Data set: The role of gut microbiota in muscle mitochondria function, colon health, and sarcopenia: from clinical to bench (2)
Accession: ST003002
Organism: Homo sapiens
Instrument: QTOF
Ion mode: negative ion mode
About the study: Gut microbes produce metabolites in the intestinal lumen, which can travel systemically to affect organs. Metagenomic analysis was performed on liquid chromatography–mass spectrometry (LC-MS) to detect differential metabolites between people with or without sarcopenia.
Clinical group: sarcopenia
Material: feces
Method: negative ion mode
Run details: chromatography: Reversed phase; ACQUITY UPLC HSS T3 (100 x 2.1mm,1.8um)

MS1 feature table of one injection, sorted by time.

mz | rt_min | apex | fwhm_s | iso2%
238.073 | 1.19 | 3.8e2 | 10 | -
310.949 | 1.19 | 3.0e2 | 5 | -
417.108 | 1.19 | 2.9e2 | 2 | -
87.045 | 1.20 | 1.2e3 | 4 | -
131.035 | 1.20 | 1.2e3 | 4 | -
217.025 | 1.20 | 9.4e2 | 4 | -
279.015 | 1.20 | 9.0e2 | 3 | -
412.060 | 1.20 | 8.2e2 | 2 | -
186.077 | 1.20 | 6.9e2 | 6 | -
220.991 | 1.20 | 6.7e2 | 5 | -
217.071 | 1.20 | 6.3e2 | 6 | -
123.047 | 1.20 | 5.0e2 | 5 | -
123.902 | 1.20 | 4.3e2 | 3 | -
219.021 | 1.20 | 4.0e2 | 2 | -
455.052 | 1.20 | 4.0e2 | 2 | -
406.067 | 1.20 | 3.7e2 | 3 | -
184.062 | 1.21 | 1.0e3 | 3 | -
290.928 | 1.21 | 4.4e2 | 4 | -
292.925 | 1.21 | 4.2e2 | 3 | -
303.098 | 1.22 | 4.1e2 | 4 | -
319.907 | 1.23 | 1.6e3 | 6 | -
231.098 | 1.23 | 1.0e3 | 4 | -
222.991 | 1.23 | 7.3e2 | 6 | -
241.079 | 1.23 | 6.5e2 | 2 | -
120.038 | 1.23 | 4.7e2 | 4 | -
265.079 | 1.23 | 4.5e2 | 2 | -
127.871 | 1.24 | 1.1e3 | 22 | -
240.993 | 1.24 | 5.1e2 | 3 | -
296.007 | 1.24 | 4.7e2 | 2 | -
221.987 | 1.24 | 4.3e2 | 4 | -
332.146 | 1.24 | 3.9e2 | 4 | -
217.962 | 1.24 | 3.8e2 | 3 | -
247.906 | 1.25 | 1.5e3 | 4 | -
101.025 | 1.25 | 1.1e3 | 7 | -
285.880 | 1.25 | 7.5e2 | 3 | -
261.053 | 1.25 | 5.8e2 | 3 | -
164.058 | 1.25 | 4.5e2 | 4 | -
206.021 | 1.25 | 4.1e2 | 4 | -
236.969 | 1.25 | 3.6e2 | 3 | -
249.903 | 1.25 | 3.5e2 | 3 | -
